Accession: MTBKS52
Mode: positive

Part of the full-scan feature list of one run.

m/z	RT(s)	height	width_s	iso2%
143.963	732	3.6e1	17	-
396.335	732	3.5e1	6	-
112.520	732	2.0e1	6	-
145.958	732	2.0e1	9	-
140.957	732	1.4e1	7	-
112.969	732	1.2e1	7	-
110.519	732	7.1e0	6	-
102.129	732	7.1e0	6	-
426.839	732	3.0e0	3	-
423.331	732	1.8e1	5	-
165.983	732	1.3e1	4	-
101.510	732	7.8e0	8	-
371.274	733	2.1e1	7	-
100.961	733	5.1e0	5	-
112.517	733	2.5e1	11	-
130.971	733	1.5e1	4	-
242.874	733	5.1e0	4	-
114.963	733	4.1e0	6	-
153.992	733	4.1e0	3	-
424.357	734	2.4e1	6	-
367.323	734	8.1e0	4	-
256.907	734	7.1e0	4	-
397.349	734	1.1e1	2	-
125.961	734	7.9e0	5	-
354.961	734	7.1e0	4	-
117.966	735	1.2e1	4	-
113.965	735	3.9e1	22	-
158.004	735	7.1e0	5	-
140.998	736	2.7e1	3	-
113.017	736	2.4e1	11	-
393.324	736	1.2e1	4	-
101.065	736	6.1e0	10	-
103.959	736	3.0e0	6	-
488.345	737	6.1e0	5	-
113.512	737	4.1e0	4	-
454.306	737	2.1e1	5	-
101.071	737	1.1e1	4	-
262.147	737	6.1e0	4	-
128.952	738	2.3e1	9	-
130.966	738	1.8e1	12	-
242.889	738	7.1e0	6	-
283.242	738	5.1e0	4	-
101.504	739	9.4e0	8	-
116.965	739	5.1e0	8	-
159.964	739	1.0e1	3	-
112.965	739	8.7e0	4	-
146.952	739	3.0e0	4	-
119.954	739	3.0e0	5	-
195.988	740	8.1e0	7	-
140.952	740	8.4e0	4	-
111.939	740	6.1e0	3	-
112.701	740	4.1e0	5	-
493.296	740	4.1e0	4	-
163.987	741	6.1e0	4	-
114.012	741	6.1e0	5	-
119.954	741	3.0e0	5	-
117.961	741	1.3e1	14	-
144.977	741	9.1e0	4	-
166.989	742	5.1e0	3	-
100.133	742	3.0e0	3	-
108.959	742	7.1e0	9	-
258.902	743	1.2e1	5	-
124.962	743	9.1e0	5	-
109.520	743	7.1e0	6	-
149.951	743	5.1e0	5	-
195.994	743	1.0e1	6	-
147.975	743	4.1e0	6	-
115.965	744	2.8e1	12	-
101.010	744	1.3e1	6	-
524.378	744	5.1e0	6	-
305.263	744	4.1e0	3	-
518.362	744	5.1e0	5	-
102.126	745	7.8e0	4	-
523.363	745	3.0e1	6	-
165.990	745	1.8e1	4	-
313.916	745	1.3e1	4	-
112.962	745	8.9e0	6	-
187.965	745	6.1e0	4	-
241.890	746	3.5e1	8	-
128.955	746	2.3e1	5	-
498.404	746	7.1e0	6	-
114.965	746	5.1e0	6	-
145.957	746	1.9e1	13	-
137.964	746	1.2e1	6	-
108.027	746	3.0e0	2	-
124.958	747	8.1e0	5	-
115.967	747	2.9e1	7	-
140.953	747	1.3e1	3	-
181.986	747	4.1e0	5	-
300.876	747	3.0e0	6	-
182.971	749	3.3e1	4	-
186.963	749	2.9e1	4	-
158.002	749	1.0e1	9	-
302.918	749	3.0e0	2	-
153.963	749	1.0e1	4	-
256.915	750	1.2e1	4	-
182.203	750	3.0e0	3	-
126.978	750	7.6e0	4	-
161.975	750	5.1e0	5	-
284.913	751	1.1e1	4	-
125.967	751	1.5e1	6	-
163.999	751	7.1e0	4	-
174.956	751	4.1e0	5	-
308.897	751	4.1e0	3	-
473.342	752	2.3e1	3	-
156.992	752	1.2e1	7	-
114.017	752	1.0e1	5	-
169.985	752	8.5e0	4	-
110.946	752	3.0e0	5	-
142.991	753	1.9e1	5	-
101.007	753	1.1e1	5	-
284.913	753	1.1e1	4	-
151.976	753	8.1e0	7	-
114.969	753	5.1e0	3	-
102.512	753	6.1e0	3	-
279.154	753	6.1e0	4	-
179.992	754	6.1e0	5	-
150.040	754	3.0e0	4	-
223.990	754	2.1e1	3	-
101.073	754	1.3e1	12	-
313.908	755	9.1e0	7	-
112.933	755	4.1e0	2	-
113.517	755	4.1e0	5	-
113.967	755	4.1e1	5	-
102.034	755	4.1e0	4	-
178.994	756	1.2e1	4	-
153.972	756	1.1e1	4	-
109.967	756	3.0e0	5	-
182.968	756	4.1e1	5	-
156.990	756	1.8e1	3	-
140.954	756	1.4e1	12	-
111.572	756	3.0e0	3	-
127.971	757	4.5e0	4	-
130.972	758	1.9e1	4	-
556.432	758	1.3e1	3	-
205.087	758	6.1e0	4	-
113.092	758	3.0e0	4	-
193.012	758	3.0e0	6	-
141.473	758	3.0e0	2	-
158.006	759	1.5e1	5	-
429.322	759	3.6e1	3	-
102.129	759	9.1e0	7	-
149.026	760	2.4e1	8	-
223.989	760	2.2e1	3	-
512.414	760	2.0e1	4	-
117.957	760	1.1e1	3	-
149.022	761	2.4e1	6	-
243.890	761	2.2e1	5	-
114.013	761	7.1e0	5	-
101.011	762	1.0e1	7	-
468.391	762	2.4e1	8	-
137.968	762	1.0e1	5	-
491.283	762	1.0e1	4	-
109.023	762	3.0e0	5	-
182.972	763	3.7e1	5	-
517.378	763	1.2e1	4	-
407.337	763	1.2e1	10	-
223.993	763	3.5e1	13	-
183.963	763	1.1e1	3	-
101.513	763	8.1e0	6	-
145.956	764	1.9e1	3	-
100.011	764	1.4e1	7	-
363.311	764	1.1e1	4	-
379.080	764	3.0e0	4	-
125.974	764	1.3e1	5	-
495.389	764	4.1e0	6	-
140.998	765	3.7e1	8	-
154.978	765	2.7e1	3	-
112.964	765	1.2e1	3	-
489.270	765	4.1e0	4	-
468.395	765	1.6e1	7	-
171.998	765	6.1e0	3	-
112.603	765	3.0e0	5	-
115.967	766	3.6e1	16	-
110.522	766	6.1e0	5	-
114.086	766	6.1e0	4	-
335.263	766	3.0e0	4	-
337.279	766	3.7e1	14	-
165.985	766	2.1e1	7	-
137.966	766	1.6e1	4	-
142.993	766	1.4e1	7	-
100.958	766	7.1e0	7	-
102.032	766	5.1e0	6	-
112.677	766	3.0e0	5	-
517.390	767	1.1e1	5	-
124.964	767	7.1e0	9	-
102.126	767	7.1e0	3	-
130.967	768	1.7e1	22	-
111.942	768	4.7e0	5	-
113.966	768	3.5e1	39	-
111.982	768	1.0e1	5	-
101.013	768	8.1e0	7	-
182.969	769	4.2e1	4	-
429.323	769	3.1e1	11	-
128.958	769	1.8e1	4	-
267.890	769	4.5e0	7	-
243.888	769	3.4e1	6	-
138.981	769	1.8e1	5	-
385.305	769	1.5e1	5	-
101.505	769	8.1e0	3	-
114.011	769	8.0e0	3	-
565.213	769	7.1e0	4	-
102.131	769	6.1e0	5	-
130.017	769	4.1e0	4	-
241.889	770	2.9e1	24	-
149.984	770	3.0e0	3	-
112.079	771	5.1e0	4	-
112.410	771	3.0e0	3	-
363.318	771	1.5e1	7	-
146.974	771	7.1e0	5	-
113.016	772	2.8e1	38	-
101.510	772	1.0e1	3	-
509.281	772	9.1e0	4	-
273.164	772	5.1e0	4	-
518.375	772	3.0e0	3	-
128.953	772	1.5e1	6	-
159.966	772	1.1e1	5	-
108.966	772	6.2e0	8	-
135.935	772	3.0e0	3	-
241.892	773	2.5e1	5	-
140.995	773	3.6e1	17	-
185.995	773	6.1e0	5	-
385.294	774	2.1e1	4	-
473.347	774	1.7e1	5	-
101.070	774	1.3e1	12	-
112.298	774	5.1e0	3	-
430.305	774	9.1e0	5	-
722.504	775	4.1e0	5	-
137.969	775	1.2e1	7	-
117.963	775	1.0e1	5	-
165.987	776	2.4e1	5	-
161.970	776	6.4e0	3	-
167.992	776	5.1e0	4	-
221.988	776	3.0e0	6	-
183.970	777	7.3e0	4	-
112.088	777	4.7e0	2	-
231.946	777	4.1e0	4	-
152.977	777	4.1e0	3	-
223.994	778	3.1e1	4	-
429.327	778	2.6e1	6	-
243.888	778	2.3e1	4	-
509.301	778	8.7e0	5	-
111.567	778	6.1e0	3	-
146.955	778	5.1e0	4	-
109.521	778	5.1e0	7	-
113.517	778	4.1e0	3	-
130.010	778	4.1e0	3	-
145.960	779	2.4e1	4	-
142.993	779	1.9e1	7	-
101.507	779	1.0e1	13	-
114.014	779	8.1e0	5	-
282.923	779	6.1e0	4	-
102.128	779	7.7e0	7	-
158.967	780	4.0e1	4	-
140.954	780	2.3e1	4	-
102.508	780	8.1e0	3	-
260.905	780	6.1e0	4	-
100.971	780	3.0e0	4	-
295.890	780	7.1e0	4	-
108.959	781	6.1e0	4	-
337.272	781	2.9e1	8	-
101.010	781	1.4e1	7	-
289.901	781	3.0e0	4	-
128.956	782	1.6e1	5	-
139.030	783	5.1e0	4	-
223.990	783	2.9e1	3	-
130.968	783	1.1e1	11	-
144.981	783	1.0e1	5	-
110.521	783	7.1e0	4	-
114.066	783	5.1e0	5	-
199.990	783	4.1e0	4	-
114.011	784	9.1e0	4	-
270.873	784	3.0e0	3	-
256.910	784	9.1e0	7	-
101.070	785	1.4e1	4	-
340.361	785	1.2e1	5	-
112.565	785	5.1e0	5	-
285.901	785	4.1e0	5	-
131.536	785	3.0e0	4	-
165.988	786	2.2e1	5	-
147.950	786	5.1e0	4	-
110.925	786	3.0e0	3	-
302.906	786	3.0e0	7	-
108.965	787	8.1e0	4	-
140.957	787	2.2e1	8	-
101.009	787	1.1e1	4	-
510.792	787	5.1e0	4	-
109.019	787	3.0e0	3	-
716.564	787	3.0e0	4	-
112.519	788	2.8e1	50	-
146.979	788	6.9e0	6	-
140.997	788	3.9e1	9	-
443.351	788	3.0e0	5	-
141.959	789	3.3e1	6	-
101.068	789	1.3e1	4	-
509.294	789	5.8e0	3	-
126.979	789	5.1e0	5	-
363.309	789	5.1e0	3	-
100.966	789	5.1e0	8	-
245.885	789	1.2e1	6	-
254.909	789	8.1e0	3	-
280.925	789	3.0e0	5	-
109.524	790	6.1e0	3	-
257.917	790	4.1e0	5	-
114.018	790	1.1e1	8	-
130.972	790	9.1e0	4	-
112.517	791	2.6e1	4	-
241.884	791	3.4e1	5	-
240.887	791	4.1e0	5	-
163.991	791	4.1e0	5	-
165.985	792	2.1e1	5	-
149.025	792	7.1e0	4	-
151.980	792	7.5e0	5	-
102.030	792	5.1e0	5	-
128.956	793	1.3e1	8	-
101.011	793	8.1e0	7	-
715.196	794	7.1e0	8	-
244.888	794	1.1e1	5	-
102.129	794	7.1e0	7	-
241.890	795	3.3e1	12	-
165.989	795	2.3e1	7	-
302.985	795	1.6e1	7	-
271.098	795	7.1e0	5	-
110.020	795	3.6e1	36	-
223.992	795	2.9e1	14	-
466.258	795	1.8e1	4	-
538.196	795	9.1e0	6	-
109.519	795	5.1e0	5	-
100.013	796	1.8e1	11	-
140.994	796	3.2e1	10	-
137.967	797	1.1e1	4	-
282.919	797	9.1e0	4	-
158.007	797	6.1e0	6	-
145.954	797	2.3e1	13	-
270.099	797	2.0e1	4	-
639.136	797	1.3e1	7	-
108.960	797	6.1e0	4	-
354.940	797	5.1e0	2	-
466.266	798	1.8e1	3	-
685.135	798	6.1e0	5	-
125.970	798	1.3e1	5	-
165.985	799	1.8e1	4	-
578.209	799	9.5e0	5	-
102.507	799	6.1e0	5	-
140.999	799	3.6e1	5	-
101.072	799	1.7e1	10	-
156.998	799	1.0e1	5	-
163.997	799	8.1e0	4	-
178.994	800	9.1e0	8	-
113.516	800	7.1e0	8	-
483.272	801	2.8e1	4	-
142.995	801	1.7e1	10	-
117.961	801	1.2e1	3	-
487.368	801	9.1e0	5	-
539.195	801	3.8e1	6	-
101.007	801	1.0e1	9	-
112.965	801	7.6e0	3	-
466.280	802	1.9e1	7	-
536.202	802	1.5e1	4	-
102.133	802	5.1e0	11	-
114.019	803	9.6e0	4	-
312.262	803	3.7e1	5	-
241.892	803	3.0e1	4	-
137.967	803	1.1e1	4	-
112.086	803	4.5e0	3	-
313.910	804	1.4e1	5	-
102.126	804	5.1e0	5	-
337.277	804	1.1e1	5	-
108.025	804	5.1e0	4	-
100.954	804	4.5e0	5	-
145.957	805	2.2e1	6	-
284.923	805	1.2e1	4	-
243.883	805	3.6e1	4	-
539.196	805	3.5e1	4	-
101.072	805	1.9e1	2	-
101.011	805	1.6e1	4	-
140.955	805	1.4e1	3	-
113.512	805	5.1e0	4	-
537.197	806	1.4e1	6	-
161.978	806	6.7e0	3	-
138.982	806	1.4e1	4	-
117.962	807	1.4e1	4	-
487.362	807	1.1e1	10	-
536.191	807	9.5e0	6	-
185.996	808	8.1e0	3	-
101.964	808	5.1e0	5	-
483.268	809	2.3e1	5	-
165.989	809	2.1e1	8	-
541.181	809	1.3e1	4	-
137.967	809	1.1e1	3	-
114.014	809	9.1e0	7	-
159.972	809	7.1e0	3	-
506.270	809	6.1e0	6	-
113.018	809	3.3e1	7	-
141.956	809	2.9e1	5	-
448.262	809	1.6e1	4	-
125.966	809	9.1e0	7	-
115.968	810	3.0e1	13	-
158.967	810	3.2e1	5	-
126.968	810	7.1e0	8	-
